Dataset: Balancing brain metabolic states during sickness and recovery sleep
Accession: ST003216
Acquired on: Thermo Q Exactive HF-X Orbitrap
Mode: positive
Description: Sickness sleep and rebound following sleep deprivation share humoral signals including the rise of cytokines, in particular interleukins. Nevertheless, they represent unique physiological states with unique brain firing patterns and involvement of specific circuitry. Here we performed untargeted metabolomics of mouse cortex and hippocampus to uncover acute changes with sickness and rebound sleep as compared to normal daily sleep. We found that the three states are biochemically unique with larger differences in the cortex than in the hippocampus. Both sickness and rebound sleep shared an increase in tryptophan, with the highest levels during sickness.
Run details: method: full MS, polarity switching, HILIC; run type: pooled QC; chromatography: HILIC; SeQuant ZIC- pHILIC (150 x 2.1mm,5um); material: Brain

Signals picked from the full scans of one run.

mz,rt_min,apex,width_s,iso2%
130.0861,13.43,2.8e6,6,-
98.9840,13.43,1.5e6,16,-
176.9902,13.45,9.1e5,8,-
176.9783,13.45,3.3e5,17,-
507.0541,13.49,6.9e5,11,-
90.0945,13.49,6.6e5,11,-
850.9672,13.49,3.8e5,12,-
130.0861,13.51,4.1e6,8,-
155.1268,13.51,3.9e6,4,-
499.0398,13.51,2.1e6,11,-
675.0034,13.51,8.8e5,11,-
323.0762,13.51,5.6e5,11,-
252.1626,13.51,3.0e5,9,-
104.0704,13.52,5.8e6,18,-
84.0807,13.52,1.5e6,11,-
137.1033,13.52,1.1e6,11,-
176.9669,13.52,9.1e5,29,-
683.0178,13.52,3.0e5,9,-
194.0843,13.54,4.0e6,7,-
176.9746,13.54,8.1e5,34,-
212.0699,13.54,3.8e5,13,-
176.9520,13.56,8.7e5,13,-
212.1007,13.56,3.6e5,34,-
352.9470,13.56,3.3e5,33,-
352.8812,13.56,2.9e5,15,-
114.0661,13.58,3.9e6,6,-
124.0868,13.62,1.7e6,11,-
98.9840,13.62,1.4e6,4,-
193.9923,13.62,3.4e5,7,-
194.0189,13.62,3.3e5,7,-
130.0498,13.64,2.8e6,20,-
352.9879,13.64,3.2e5,11,-
122.0761,13.66,3.5e5,11,-
260.1713,13.67,3.1e5,15,-
176.9904,13.69,8.1e5,10,-
592.8332,13.71,2.8e6,10,-
132.1018,13.71,2.6e6,54,-
768.7970,13.71,1.3e6,10,-
274.9589,13.71,1.2e6,10,-
130.5894,13.71,6.0e5,10,-
944.7606,13.71,5.0e5,10,-
609.8596,13.71,4.4e5,11,-
673.7945,13.71,2.6e5,7,-
433.8960,13.73,2.3e6,10,-
98.9840,13.73,1.3e6,7,-
212.0697,13.73,3.2e5,15,-
176.9520,13.75,8.2e5,15,-
176.9920,13.75,3.2e5,8,-
193.9758,13.75,3.0e5,15,-
352.8809,13.75,2.6e5,15,-
175.1188,13.77,1.9e6,4,-
434.8913,13.77,4.2e5,11,-
593.8276,13.77,3.6e5,9,-
417.8646,13.79,1.1e6,10,-
98.9841,13.81,1.4e6,9,-
848.7630,13.82,8.2e5,11,-
672.7994,13.82,6.6e5,11,-
124.0868,13.84,1.7e6,17,-
119.0854,13.84,2.8e5,84,-
513.8624,13.86,2.9e6,10,-
354.9251,13.86,1.2e6,10,-
689.8261,13.86,8.2e5,10,-
176.9899,13.86,8.1e5,7,-
496.8357,13.88,3.3e5,10,-
352.9881,13.88,2.9e5,17,-
160.0756,13.90,1.4e6,34,-
104.0705,13.92,5.8e6,6,-
114.0661,13.92,4.0e6,4,-
122.0810,13.92,3.0e6,33,-
124.0967,13.92,2.1e6,22,-
86.0599,13.92,1.4e6,35,-
177.1020,13.92,4.5e5,30,-
135.1014,13.94,2.8e6,69,-
176.1160,13.94,5.0e5,12,-
130.0974,13.94,3.3e5,13,-
98.9841,13.95,1.3e6,4,-
194.0843,13.97,4.0e6,29,-
184.1301,13.97,4.4e5,11,-
212.0700,13.97,3.5e5,13,-
158.0923,13.97,2.8e5,11,-
184.1238,13.99,9.8e5,11,-
176.9517,14.01,8.3e5,9,-
212.1007,14.01,4.0e5,18,-
352.9474,14.01,4.0e5,28,-
352.8810,14.03,3.0e5,12,-
193.9759,14.03,3.0e5,13,-
104.0705,14.05,5.1e6,8,-
176.9668,14.07,8.8e5,35,-
98.9841,14.09,1.3e6,13,-
176.9895,14.09,8.5e5,8,-
352.9221,14.09,4.9e5,65,-
193.9924,14.09,3.4e5,15,-
352.9869,14.09,3.1e5,9,-
352.9231,14.10,4.6e5,47,-
212.1194,14.10,3.9e5,8,-
194.0193,14.10,3.2e5,16,-
194.0026,14.12,3.3e5,31,-
352.9497,14.14,3.1e5,7,-
104.0705,14.16,5.2e6,8,-
124.0967,14.16,2.0e6,7,-
195.0009,14.22,4.2e5,34,-
176.9901,14.24,8.2e5,12,-
352.9873,14.24,3.3e5,7,-
352.9179,14.24,2.6e5,21,-
194.0027,14.25,2.9e5,24,-
176.9530,14.27,6.6e5,7,-
114.0661,14.29,3.9e6,11,-
194.0843,14.29,3.8e6,8,-
122.0810,14.29,2.6e6,8,-
176.9910,14.29,6.3e5,7,-
217.9975,14.31,6.1e6,28,-
104.0705,14.31,5.1e6,11,-
171.1127,14.31,2.6e6,17,-
124.0868,14.31,1.6e6,45,-
124.0967,14.33,2.0e6,9,-
176.9515,14.33,8.2e5,8,-
352.8806,14.33,2.9e5,18,-
212.1023,14.35,3.1e5,13,-
122.0810,14.37,2.6e6,7,-
136.0617,14.37,2.2e6,52,-
904.7695,14.37,7.0e5,109,-
98.9840,14.39,1.3e6,4,-
176.9897,14.39,7.6e5,7,-
212.1193,14.39,3.5e5,7,-
194.0843,14.40,3.8e6,7,-
728.8060,14.40,1.0e6,106,-
176.9666,14.42,9.1e5,22,-
176.9526,14.42,7.8e5,6,-
212.0886,14.42,4.1e5,9,-
171.1126,14.46,2.9e6,12,-
104.0704,14.48,4.8e6,21,-
98.9840,14.50,1.3e6,6,-
352.9467,14.50,4.0e5,18,-
198.9530,14.52,4.1e6,66,-
128.1068,14.52,1.6e6,11,-
352.9906,14.52,2.9e5,8,-
124.0966,14.54,1.9e6,9,-
130.0498,14.55,2.8e6,39,-
176.9671,14.57,7.7e5,47,-
212.0893,14.59,3.8e5,21,-
176.9901,14.61,8.2e5,21,-
194.0842,14.63,3.6e6,7,-
114.0661,14.67,4.0e6,13,-
171.1126,14.67,2.4e6,13,-
176.9524,14.67,7.8e5,7,-
352.8804,14.67,2.9e5,21,-
217.9975,14.69,5.2e6,9,-
124.0967,14.69,2.2e6,20,-
193.9933,14.69,2.9e5,13,-
254.9481,14.70,4.4e5,189,-
176.9508,14.72,5.1e5,4,-
352.9461,14.72,4.0e5,43,-
212.1211,14.74,3.4e5,17,-
352.9907,14.74,2.7e5,8,-
194.0206,14.74,2.6e5,15,-
104.0705,14.78,5.7e6,33,-
394.8907,14.78,8.3e5,198,-
212.0893,14.78,3.9e5,24,-
194.0844,14.80,4.0e6,12,-
130.0498,14.84,2.4e6,38,-
86.0599,14.84,1.2e6,37,-
176.9905,14.84,7.5e5,11,-
352.9225,14.84,4.7e5,64,-
114.0662,14.85,4.0e6,5,-
176.9532,14.85,6.3e5,5,-
194.0024,14.87,5.3e5,29,-
176.9788,14.87,3.7e5,3,-
176.9757,14.89,8.1e5,56,-
352.9476,14.89,4.3e5,54,-
552.8442,14.91,2.0e6,114,-
194.0029,14.91,2.9e5,63,-
119.0854,14.91,2.8e5,62,-
98.9841,14.93,1.6e6,30,-
236.9376,14.93,3.2e5,194,-
114.0661,14.97,4.0e6,9,-
217.9976,14.99,6.0e6,12,-
122.0811,14.99,3.0e6,65,-
171.1127,14.99,2.6e6,25,-
132.1018,14.99,2.6e6,59,-
124.0869,14.99,1.5e6,11,-
176.9667,15.00,8.3e5,28,-
135.1014,15.02,3.0e6,44,-
194.0844,15.04,4.1e6,8,-
86.0599,15.04,1.3e6,8,-
176.9768,15.06,5.7e5,15,-
114.0661,15.10,3.9e6,14,-
98.9841,15.10,1.2e6,8,-
212.0702,15.10,3.8e5,15,-
176.9516,15.12,7.5e5,6,-
119.0854,15.14,2.6e5,18,-
176.9666,15.19,7.5e5,29,-
411.9172,15.19,4.6e5,105,-
195.0010,15.19,4.5e5,66,-
158.9606,15.21,3.3e6,80,-
352.9243,15.21,4.8e5,33,-
212.0901,15.21,4.1e5,32,-
212.0892,15.21,3.9e5,43,-
193.9929,15.21,3.1e5,17,-
352.8813,15.21,3.1e5,20,-
176.9742,15.25,1.4e6,12,-
212.0985,15.25,8.4e5,8,-
194.0008,15.25,7.0e5,8,-
98.9841,15.27,1.4e6,10,-
212.1016,15.29,4.1e5,7,-
212.0704,15.29,3.4e5,18,-
194.0035,15.29,3.2e5,8,-
124.0869,15.30,1.4e6,109,-
193.9926,15.30,3.2e5,38,-
217.9976,15.32,5.2e6,15,-
171.1127,15.32,2.7e6,81,-
135.1015,15.34,3.0e6,17,-
176.9899,15.34,6.8e5,14,-
98.9841,15.40,1.6e6,16,-
212.1009,15.40,3.9e5,87,-
194.0844,15.42,4.4e6,26,-
217.9976,15.45,5.3e6,18,-
114.0662,15.45,3.7e6,12,-
176.9525,15.47,7.3e5,10,-
352.8820,15.47,3.0e5,18,-
193.9763,15.47,2.6e5,17,-
104.0705,15.53,4.9e6,25,-
135.1015,15.53,2.9e6,7,-
178.9753,15.53,1.1e6,19,-
176.9904,15.53,6.8e5,26,-
194.0844,15.57,4.1e6,20,-
176.9670,15.57,7.8e5,34,-
214.9269,15.57,4.3e5,114,-
352.9226,15.57,3.6e5,23,-
352.9245,15.59,3.5e5,8,-
114.0661,15.64,3.8e6,10,-
132.1018,15.64,2.3e6,16,-
212.0712,15.64,2.6e5,21,-
130.0498,15.70,2.5e6,86,-
902.8087,15.70,5.8e5,8,-
574.8259,15.70,4.5e5,9,-
750.7887,15.70,2.8e5,11,-
550.8803,15.72,4.1e6,9,3
726.8450,15.72,1.4e6,11,-
396.8867,15.72,3.6e5,7,-
924.7908,15.74,4.5e5,6,-
176.9675,15.74,3.7e5,5,-
116.0817,15.74,3.0e5,19,-
572.8621,15.75,4.3e6,6,-
748.8265,15.75,1.4e6,7,-
770.8084,15.75,1.2e6,6,-
212.0984,15.75,6.0e5,7,-
176.9768,15.75,5.3e5,14,-
946.7721,15.75,5.1e5,5,-
212.1022,15.75,3.3e5,14,-
596.8078,15.75,2.6e5,6,-
194.0036,15.75,2.6e5,5,-
128.9534,15.77,3.9e6,3,-
594.8441,15.77,2.6e6,6,-
616.8261,15.77,1.8e6,6,-
792.7904,15.77,9.1e5,5,-
202.9244,15.77,3.8e5,25,-
418.8804,15.79,4.9e6,7,-
440.8623,15.79,3.8e6,6,-
638.8080,15.79,1.7e6,6,-
660.7900,15.79,1.3e6,6,-
814.7721,15.79,7.1e5,6,-
836.7538,15.79,6.3e5,5,-
858.7353,15.79,5.7e5,5,-
462.8443,15.81,3.4e6,7,-
484.8262,15.81,1.5e6,6,-
682.7720,15.81,1.3e6,5,-
546.8266,15.81,8.6e5,7,-
704.7539,15.81,5.5e5,5,-
902.6997,15.81,5.2e5,5,-
880.7178,15.81,5.1e5,5,-
766.7539,15.81,4.7e5,5,-
286.8806,15.83,3.9e6,19,-
348.8809,15.83,6.4e5,20,-
506.8083,15.83,6.1e5,7,-
590.7905,15.83,5.4e5,7,-
630.8092,15.83,5.1e5,7,-
568.8085,15.83,5.0e5,7,-
454.8450,15.83,4.9e5,17,-
696.7546,15.83,3.6e5,7,-
612.7726,15.83,3.3e5,6,-
736.7731,15.83,3.2e5,6,-
652.7907,15.83,3.0e5,6,-
282.9092,15.83,2.7e5,20,-
714.7905,15.83,2.6e5,7,-
674.7730,15.83,2.6e5,5,-
758.7545,15.83,2.6e5,6,-
135.1015,15.85,3.0e6,43,-
326.8730,15.85,2.6e6,18,-
370.8628,15.85,6.3e5,18,-
516.8454,15.85,3.5e5,18,-
432.8630,15.85,3.2e5,16,-
432.8373,15.87,1.2e6,18,-
261.9614,15.87,8.7e5,25,-
410.8812,15.87,6.8e5,19,-
494.8634,15.87,6.4e5,18,-
560.8092,15.87,6.3e5,17,-
578.8458,15.87,5.0e5,18,-
684.8101,15.87,4.9e5,15,-
538.8273,15.87,4.9e5,17,-
582.7913,15.87,4.5e5,10,-
538.8015,15.87,4.4e5,16,-
706.7919,15.87,4.0e5,8,-
768.7919,15.87,3.3e5,13,-
790.7741,15.87,3.2e5,15,-
600.8275,15.87,3.0e5,17,-
392.8446,15.89,1.9e6,18,-
666.7735,15.89,6.6e5,13,-
498.8089,15.89,5.5e5,16,-
644.7915,15.89,5.0e5,12,-
688.7552,15.89,4.0e5,15,-
622.8096,15.89,3.5e5,12,-
472.8274,15.89,3.4e5,13,-
658.8278,15.89,3.3e5,11,-
516.8196,15.89,3.0e5,15,-
750.7555,15.89,2.9e5,15,-
662.8281,15.89,2.7e5,19,-
647.8373,15.91,4.2e5,10,-
476.8271,15.91,3.8e5,9,-
604.7729,15.91,3.7e5,13,-
669.8192,15.91,3.0e5,13,-
700.8193,15.92,3.3e5,11,-
128.9425,15.92,3.2e5,8,-
711.8107,15.92,3.0e5,11,-
610.8647,15.94,5.7e5,15,-
579.8644,15.94,4.1e5,11,-
590.8555,15.94,4.0e5,11,-
492.8237,15.94,2.8e5,12,-
784.8013,15.94,2.7e5,10,-
753.8011,15.94,2.6e5,10,-
106.9715,15.96,2.6e6,7,-
128.9560,15.96,1.7e6,12,-
424.8638,15.96,1.5e6,12,-
128.9648,15.96,1.3e6,6,-
592.8025,15.96,1.2e6,13,-
486.8640,15.96,9.9e5,12,-
548.8646,15.96,9.1e5,12,-
592.8280,15.96,8.1e5,11,-
358.8921,15.96,5.4e5,12,-
758.8200,15.96,5.2e5,6,-
698.7924,15.96,5.0e5,12,-
393.8636,15.96,4.1e5,12,-
705.8378,15.96,4.0e5,11,-
643.8374,15.96,3.7e5,10,-
581.8372,15.96,3.7e5,9,-
884.7938,15.96,3.5e5,12,-
413.8596,15.96,3.1e5,11,-
769.8110,15.96,3.1e5,10,-
742.8103,15.96,2.9e5,12,-
623.8282,15.96,2.7e5,9,-
864.7844,15.96,2.6e5,8,-
552.8100,15.98,2.9e6,11,-
234.0769,15.98,2.5e6,24,6
380.8999,15.98,2.2e6,11,-
530.8283,15.98,9.6e5,12,-
508.8462,15.98,8.8e5,11,-
716.8288,15.98,8.7e5,11,-
636.7922,15.98,8.3e5,11,-
570.8464,15.98,7.9e5,11,-
128.9492,15.98,7.9e5,4,-
800.8114,15.98,7.2e5,10,-
464.8822,15.98,7.2e5,12,-
663.8467,15.98,5.7e5,10,-
601.8466,15.98,5.3e5,10,-
621.8557,15.98,5.1e5,11,-
212.0326,15.98,5.1e5,11,-
435.8548,15.98,4.8e5,9,-
466.8418,15.98,4.7e5,11,-
694.8471,15.98,4.6e5,11,-
738.8108,15.98,4.3e5,11,-
559.8553,15.98,4.1e5,10,-
782.7748,15.98,3.8e5,10,-
685.8284,15.98,3.7e5,11,-
720.7747,15.98,3.5e5,11,-
727.8197,15.98,3.4e5,12,-
764.7380,15.98,3.2e5,9,-
811.8016,15.98,2.8e5,10,-
274.9357,16.00,4.4e6,11,-
296.9178,16.00,3.8e6,11,-
318.8997,16.00,3.7e6,11,-
358.9181,16.00,2.3e6,11,-
212.9357,16.00,2.0e6,11,-
526.8827,16.00,1.6e6,11,-
402.8819,16.00,1.4e6,11,-
658.7740,16.00,1.1e6,12,-
614.8102,16.00,6.1e5,12,-
676.8104,16.00,5.4e5,13,-
157.0835,16.00,5.1e5,15,-
674.8376,16.00,5.1e5,10,-
128.9592,16.00,5.1e5,6,-
128.9617,16.00,4.2e5,7,-
612.8371,16.00,4.1e5,9,-
314.9022,16.00,4.0e5,10,-
128.9453,16.00,3.8e5,8,-
147.9981,16.00,3.8e5,12,-
698.7673,16.00,3.8e5,13,-
822.7926,16.00,3.6e5,10,-
499.8279,16.00,3.5e5,10,-
541.8191,16.00,3.1e5,12,-
519.8371,16.00,2.8e5,7,-
605.7918,16.00,2.7e5,9,-
